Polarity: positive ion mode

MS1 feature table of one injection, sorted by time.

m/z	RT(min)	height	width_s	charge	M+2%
768.743	17.56	1.7e1	9	-	-
501.865	17.56	1.6e1	10	-	-
622.884	17.56	1.0e1	5	-	-
102.129	17.57	4.3e1	19	-	-
229.143	17.57	4.1e1	12	-	-
619.587	17.57	4.1e1	9	-	-
197.976	17.57	2.5e1	10	-	-
440.949	17.57	1.6e1	6	-	-
630.755	17.57	1.3e1	5	-	-
603.553	17.58	4.4e1	5	-	-
469.927	17.58	4.3e1	4	-	-
182.188	17.58	3.3e1	6	-	-
215.128	17.58	3.3e1	9	-	-
506.469	17.58	2.7e1	5	-	-
365.891	17.58	2.0e1	4	-	-
507.474	17.58	2.0e1	5	-	-
713.659	17.58	1.8e1	7	-	-
442.302	17.58	1.5e1	5	-	-
702.685	17.59	4.3e1	7	-	-
655.593	17.59	2.8e1	5	-	-
102.088	17.59	2.1e1	10	-	-
480.454	17.59	1.9e1	7	-	-
746.755	17.59	1.6e1	5	-	-
124.086	17.59	1.4e1	4	-	-
510.503	17.60	3.6e1	2	-	-
643.584	17.60	3.0e1	3	-	-
559.491	17.60	2.6e1	4	-	-
508.943	17.60	1.9e1	2	-	-
754.701	17.60	1.6e1	7	-	-
468.099	17.61	5.3e1	3	-	-
553.548	17.61	3.0e1	5	-	-
555.566	17.61	2.5e1	6	-	-
515.358	17.61	1.9e1	4	-	-
719.728	17.61	1.9e1	5	-	-
129.988	17.61	5.4e1	48	-	-
105.954	17.61	4.6e1	4	-	-
658.625	17.61	4.5e1	6	-	-
413.270	17.61	4.1e1	14	-	-
326.878	17.61	3.4e1	15	-	-
586.521	17.61	3.3e1	6	-	-
583.598	17.61	2.9e1	3	-	-
572.508	17.61	2.5e1	10	-	-
558.502	17.61	2.5e1	8	-	-
970.706	17.61	2.3e1	3	-	-
217.102	17.61	1.7e1	4	-	-
560.512	17.62	3.5e1	5	-	-
627.553	17.62	2.7e1	4	-	-
803.782	17.62	2.2e1	11	-	-
683.624	17.62	1.8e1	3	-	-
427.301	17.62	1.7e1	4	-	-
644.614	17.63	4.7e1	6	-	-
714.672	17.63	3.3e1	14	-	-
977.786	17.63	2.2e1	6	-	-
598.830	17.63	1.9e1	6	-	-
569.481	17.63	1.6e1	7	-	-
592.815	17.63	1.4e1	4	-	-
1022.666	17.64	3.9e1	4	-	-
1142.721	17.64	3.0e1	2	-	-
1278.688	17.64	2.8e1	3	-	-
1317.724	17.64	2.7e1	2	-	-
659.622	17.64	2.5e1	3	-	-
520.489	17.64	2.0e1	3	-	-
902.712	17.64	1.8e1	3	-	-
678.675	17.65	5.3e1	5	-	-
556.571	17.65	3.0e1	8	-	-
1076.775	17.65	2.4e1	5	-	-
710.679	17.65	2.4e1	5	-	-
611.524	17.65	2.4e1	4	-	-
1111.786	17.65	2.3e1	8	-	-
535.504	17.65	2.2e1	6	-	-
521.471	17.65	1.8e1	6	-	-
1081.813	17.66	4.2e1	9	-	-
666.819	17.66	4.0e1	6	-	-
1210.740	17.66	3.7e1	5	1	-
569.579	17.66	3.2e1	5	-	-
645.600	17.66	2.7e1	6	-	-
533.475	17.66	2.2e1	5	-	-
525.521	17.66	2.1e1	3	-	-
564.540	17.66	5.2e1	4	-	-
1217.796	17.66	3.9e1	5	-	-
1210.719	17.66	3.8e1	11	-	-
1450.708	17.66	3.3e1	5	-	-
661.645	17.66	2.9e1	3	-	-
691.684	17.66	2.1e1	3	-	-
823.530	17.66	2.1e1	6	-	-
1021.653	17.67	5.5e1	15	1	-
688.671	17.67	5.0e1	7	-	-
1074.736	17.67	4.3e1	9	-	-
1221.734	17.67	4.1e1	4	-	-
633.605	17.67	3.7e1	4	-	-
639.654	17.67	3.3e1	6	-	-
1482.670	17.67	2.4e1	10	-	-
1006.758	17.68	4.9e1	11	-	-
1382.749	17.68	4.3e1	8	-	-
591.559	17.68	4.3e1	4	-	-
585.502	17.68	2.6e1	7	-	-
940.807	17.68	2.4e1	6	-	-
976.813	17.68	2.0e1	6	-	-
1000.746	17.68	2.0e1	4	-	-
1013.825	17.69	5.3e1	9	-	-
537.917	17.69	5.2e1	6	-	-
609.449	17.69	4.7e1	4	-	-
588.535	17.69	4.1e1	5	-	-
1221.755	17.69	3.4e1	9	1	-
1149.796	17.69	3.4e1	6	-	-
629.563	17.69	3.1e1	4	-	-
446.883	17.69	2.8e1	4	-	-
597.622	17.69	2.7e1	4	-	-
431.923	17.69	2.6e1	7	-	-
1654.679	17.69	2.0e1	4	-	-
568.567	17.70	5.3e1	4	-	-
628.577	17.70	3.9e1	6	-	-
530.837	17.70	3.5e1	13	-	-
698.656	17.70	3.0e1	4	-	-
1181.745	17.70	2.7e1	5	-	-
639.664	17.70	2.7e1	4	-	-
1194.734	17.70	2.2e1	4	-	-
1618.623	17.70	1.8e1	7	-	-
579.555	17.71	4.4e1	5	-	-
663.646	17.71	4.3e1	6	-	-
1382.717	17.71	3.8e1	4	-	-
1346.705	17.71	3.7e1	7	-	-
1421.775	17.71	3.3e1	3	-	-
718.721	17.71	3.2e1	4	-	-
609.616	17.71	3.2e1	3	-	-
679.671	17.71	3.1e1	7	-	-
539.525	17.71	2.8e1	3	-	-
667.694	17.71	2.6e1	4	-	-
567.885	17.71	2.1e1	6	-	-
1586.716	17.71	1.8e1	3	-	-
197.974	17.71	1.5e1	3	-	-
1314.736	17.72	4.7e1	7	-	-
704.683	17.72	4.7e1	7	-	-
1074.749	17.72	3.8e1	6	-	-
526.536	17.72	3.7e1	8	1	-
617.578	17.72	3.6e1	5	-	-
599.520	17.72	3.1e1	4	-	-
1043.796	17.72	3.0e1	7	-	-
1518.691	17.72	2.7e1	6	-	-
294.943	17.72	2.1e1	10	-	-
1179.786	17.72	1.7e1	5	-	-
574.534	17.72	4.9e1	5	-	-
614.563	17.72	3.9e1	15	-	-
567.562	17.72	3.8e1	4	-	-
619.595	17.72	3.8e1	4	-	-
611.627	17.72	3.1e1	4	-	-
1346.682	17.72	2.9e1	7	-	-
1278.707	17.72	2.7e1	8	-	-
744.730	17.72	2.6e1	4	-	-
1181.727	17.72	2.2e1	5	-	-
462.855	17.72	1.5e1	8	-	-
672.640	17.73	4.5e1	7	-	-
822.524	17.73	4.3e1	7	-	-
635.628	17.73	4.3e1	9	-	-
534.494	17.73	3.3e1	6	-	-
273.172	17.73	3.1e1	3	-	-
431.914	17.73	2.9e1	8	-	-
584.603	17.73	2.8e1	7	-	-
535.484	17.73	2.7e1	5	-	-
909.786	17.73	2.7e1	5	-	-
558.495	17.73	2.6e1	5	-	-
242.926	17.73	2.4e1	8	-	-
1249.729	17.73	2.3e1	6	-	-
338.341	17.73	2.0e1	6	-	-
758.740	17.73	1.8e1	3	-	-
1310.643	17.73	1.5e1	4	-	-
650.846	17.73	1.4e1	5	-	-
644.604	17.74	5.0e1	4	-	-
654.618	17.74	4.5e1	5	-	-
651.671	17.74	3.7e1	5	-	-
659.626	17.74	3.1e1	6	-	-
977.786	17.74	2.7e1	4	-	-
703.878	17.74	2.6e1	3	-	-
1144.750	17.74	2.4e1	5	-	-
401.937	17.75	5.3e1	8	-	-
631.575	17.75	4.1e1	5	-	-
623.638	17.75	3.6e1	4	-	-
506.468	17.75	2.2e1	8	-	-
557.469	17.75	2.1e1	3	-	-
523.489	17.75	1.9e1	3	-	-
217.104	17.75	1.8e1	5	-	-
521.481	17.75	1.8e1	6	-	-
1007.763	17.75	1.8e1	3	-	-
548.518	17.76	5.0e1	7	-	-
716.690	17.76	4.1e1	3	-	-
615.557	17.76	3.8e1	7	-	-
686.661	17.76	3.7e1	4	-	-
560.511	17.76	3.7e1	6	-	-
693.707	17.76	2.7e1	4	-	-
692.692	17.77	5.3e1	6	-	-
522.495	17.77	3.9e1	10	-	-
665.670	17.77	3.4e1	15	-	-
627.565	17.77	3.3e1	4	-	-
1210.696	17.77	3.2e1	4	-	-
643.582	17.77	3.0e1	5	-	-
684.632	17.77	3.0e1	4	-	-
622.443	17.77	3.0e1	4	-	-
514.537	17.77	1.8e1	3	-	-
591.556	17.77	5.0e1	3	-	-
688.669	17.77	5.0e1	2	1	-
666.680	17.77	4.8e1	5	-	-
670.628	17.77	4.3e1	20	-	-
526.526	17.77	4.1e1	4	-	-
631.591	17.77	4.0e1	3	-	-
510.499	17.77	3.2e1	3	-	-
786.801	17.77	1.6e1	3	-	-
674.652	17.78	5.3e1	8	-	-
577.545	17.78	4.3e1	8	-	-
1113.750	17.78	2.6e1	4	-	-
508.931	17.78	1.7e1	5	-	-
273.168	17.79	4.3e1	3	-	-
633.610	17.79	4.0e1	6	-	-
686.646	17.79	3.9e1	4	-	-
326.880	17.79	2.6e1	3	-	-
690.682	17.80	4.6e1	3	-	-
678.687	17.81	5.5e1	9	-	-
312.889	17.82	5.4e1	2	-	-
313.906	17.83	5.5e1	2	-	-
183.965	17.83	4.4e1	5	-	-
521.721	17.83	3.2e1	2	-	-
124.958	17.83	3.1e1	6	-	-
138.975	17.83	3.7e1	5	-	-
158.005	17.83	2.5e1	4	-	-
137.966	17.84	4.3e1	5	-	-
159.968	17.84	4.2e1	3	-	-
391.796	17.84	2.9e1	4	-	-
399.821	17.84	2.5e1	6	-	-
163.990	17.85	2.8e1	4	-	-
608.627	17.85	1.6e1	5	-	-
240.889	17.86	3.4e1	4	-	-
342.810	17.87	3.3e1	5	-	-
413.737	17.88	4.9e1	2	-	-
370.836	17.88	4.7e1	3	-	-
412.746	17.88	2.7e1	3	-	-
735.522	17.88	1.7e1	3	-	-
280.916	17.88	1.7e1	5	-	-
217.866	17.88	3.4e1	4	-	-
214.893	17.88	2.7e1	4	-	-
362.791	17.88	1.6e1	5	-	-
160.968	17.88	1.3e1	6	-	-
131.931	17.89	5.3e1	4	-	-
172.958	17.89	4.8e1	5	-	-
139.991	17.89	3.6e1	5	-	-
133.929	17.89	3.0e1	3	-	-
248.873	17.89	2.2e1	4	-	-
153.986	17.89	2.2e1	6	-	-
158.002	17.89	1.5e1	5	-	-
167.988	17.89	1.4e1	4	-	-
201.980	17.90	2.5e1	3	-	-
384.742	17.90	1.1e1	2	-	-
199.983	17.91	4.6e1	4	-	-
391.787	17.91	2.5e1	5	-	-
434.710	17.92	3.1e1	4	-	-
262.862	17.92	2.5e1	6	-	-
592.648	17.92	1.1e1	3	-	-
453.786	17.93	3.9e1	3	-	-
287.888	17.93	3.6e1	5	-	-
155.976	17.93	2.5e1	4	-	-
137.990	17.93	2.0e1	3	-	-
463.720	17.93	1.3e1	3	-	-
131.971	17.94	2.0e1	2	-	-
146.981	17.94	1.7e1	3	-	-
139.001	17.94	9.7e0	5	-	-
110.521	17.94	2.6e1	10	-	-
260.879	17.94	2.6e1	6	-	-
572.668	17.94	1.4e1	4	-	-
125.470	17.96	2.1e1	14	-	-
109.021	17.96	1.5e1	7	-	-
127.457	17.96	1.5e1	10	-	-
112.959	17.97	5.2e1	17	-	-
145.932	17.97	2.8e1	9	-	-
134.476	17.97	1.5e1	11	-	-
652.656	17.97	1.5e1	6	-	-
408.784	17.98	2.5e1	5	-	-
187.959	17.98	1.5e1	6	-	-
246.408	17.98	1.1e1	4	-	-
146.976	17.99	2.5e1	6	-	-
131.934	17.99	2.0e1	6	-	-
163.991	17.99	1.9e1	5	-	-
117.936	17.99	1.9e1	11	-	-
140.999	17.99	9.1e0	5	-	-
236.946	17.99	3.0e1	12	-	-
133.971	17.99	2.5e1	10	-	-
304.883	17.99	1.9e1	3	-	-
187.963	17.99	1.8e1	5	-	-
206.431	17.99	1.5e1	10	-	-
310.850	18.00	4.4e1	6	-	-
305.870	18.00	4.0e1	16	-	-
455.762	18.00	2.6e1	6	-	-
138.991	18.00	2.1e1	2	-	-
387.813	18.00	1.9e1	9	-	-
410.771	18.01	2.5e1	4	1	-
136.463	18.01	1.7e1	9	-	-
173.947	18.01	1.2e1	8	-	-
414.742	18.02	5.0e1	19	-	-
195.922	18.02	1.3e1	6	-	-
225.898	18.02	1.3e1	6	-	-
158.000	18.02	9.5e0	4	-	-
338.845	18.03	4.8e1	15	-	-
385.824	18.03	4.7e1	12	-	-
386.831	18.03	3.1e1	12	-	-
249.385	18.03	2.6e1	6	-	-
131.973	18.03	2.5e1	10	-	-
507.728	18.03	1.2e1	5	-	-
186.466	18.03	9.1e0	5	-	-
185.961	18.04	4.6e1	11	-	-
140.963	18.04	2.0e1	5	-	-
322.354	18.04	1.3e1	2	-	-
579.665	18.04	1.2e1	4	-	-
456.763	18.04	1.2e1	3	-	-
443.766	18.04	1.0e1	3	-	-
223.912	18.05	2.6e1	7	-	-
648.627	18.05	1.2e1	4	-	-
148.472	18.05	1.0e1	8	-	-
191.930	18.05	1.5e1	4	-	-
369.753	18.07	1.4e1	7	-	-
308.859	18.07	1.3e1	4	-	-
176.977	18.07	9.1e0	6	-	-
293.845	18.08	4.8e1	5	-	-
310.847	18.08	4.1e1	4	-	-
410.768	18.08	2.7e1	3	-	-
309.850	18.08	1.7e1	6	-	-
537.725	18.08	1.4e1	4	-	-
110.517	18.08	1.3e1	9	-	-
195.922	18.09	1.3e1	3	-	-
259.889	18.10	2.7e1	5	-	-
111.520	18.10	1.1e1	5	-	-
166.451	18.10	1.0e1	4	-	-
165.448	18.10	4.5e1	17	-	-
410.775	18.10	3.2e1	7	-	-
415.744	18.10	2.2e1	10	-	-
223.908	18.10	2.0e1	8	-	-
153.949	18.10	1.6e1	3	-	-
104.957	18.10	1.1e1	2	-	-
576.668	18.10	1.0e1	6	-	-
126.965	18.11	1.8e1	10	-	-
140.995	18.11	1.1e1	4	-	-
310.851	18.12	4.2e1	7	-	-
156.971	18.12	2.6e1	3	-	-
412.763	18.12	1.9e1	4	-	-
406.800	18.12	1.0e1	9	-	-
304.896	18.13	2.3e1	5	-	-
109.020	18.13	1.0e1	4	-	-
159.971	18.14	5.4e1	9	-	-
140.964	18.14	1.7e1	6	-	-
241.394	18.14	1.0e1	3	-	-
144.936	18.15	2.0e1	12	-	-
336.858	18.15	1.6e1	4	-	-
527.685	18.15	1.4e1	5	-	-
153.943	18.15	1.3e1	6	-	-
129.957	18.16	9.1e0	5	-	-
291.860	18.16	1.6e1	4	-	-
152.992	18.16	1.3e1	6	-	-
338.840	18.17	3.7e1	4	-	-
509.724	18.17	1.4e1	6	-	-
363.792	18.18	3.3e1	14	-	-
408.781	18.18	3.1e1	10	-	-
185.921	18.18	1.4e1	4	-	-
230.882	18.19	9.4e0	5	-	-
256.892	18.20	2.1e1	5	-	-
412.755	18.20	1.9e1	6	-	-
259.885	18.21	2.5e1	4	-	-
303.880	18.21	2.0e1	3	-	-
203.398	18.21	1.0e1	7	-	-
218.868	18.22	1.3e1	7	-	-
223.912	18.23	1.0e1	6	-	-
338.847	18.25	4.1e1	10	-	-
293.844	18.25	3.8e1	4	-	-
125.470	18.25	9.1e0	5	-	-
263.864	18.26	3.7e1	7	-	-
310.850	18.26	3.6e1	6	-	-
490.720	18.26	9.1e0	5	-	-
305.879	18.27	2.1e1	4	-	-
275.884	18.27	1.9e1	5	-	-
159.968	18.27	5.2e1	8	-	-
262.860	18.28	1.5e1	10	-	-
144.940	18.28	1.2e1	3	-	-
112.957	18.29	2.4e1	5	-	-
241.884	18.29	2.2e1	4	-	-
171.994	18.29	1.4e1	4	-	-
234.945	18.30	2.8e1	7	-	-
318.790	18.30	1.1e1	5	-	-
143.961	18.31	5.0e1	19	-	-
153.942	18.32	1.1e1	4	-	-
318.796	18.32	1.4e1	4	-	-
156.970	18.32	1.3e1	3	-	-
408.787	18.34	2.0e1	7	-	-
165.449	18.34	1.3e1	7	-	-
145.931	18.35	3.8e1	13	-	-
182.981	18.36	5.2e1	5	-	-
310.849	18.36	2.3e1	8	-	-
420.783	18.36	9.8e0	3	-	-
143.958	18.37	4.6e1	2	-	-
144.935	18.37	1.1e1	7	-	-
193.919	18.38	4.4e1	5	-	-
118.944	18.38	2.7e1	4	-	-
112.961	18.38	2.4e1	5	-	-
234.949	18.38	1.6e1	5	-	-
146.937	18.38	1.5e1	7	-	-
363.784	18.38	1.5e1	7	-	-
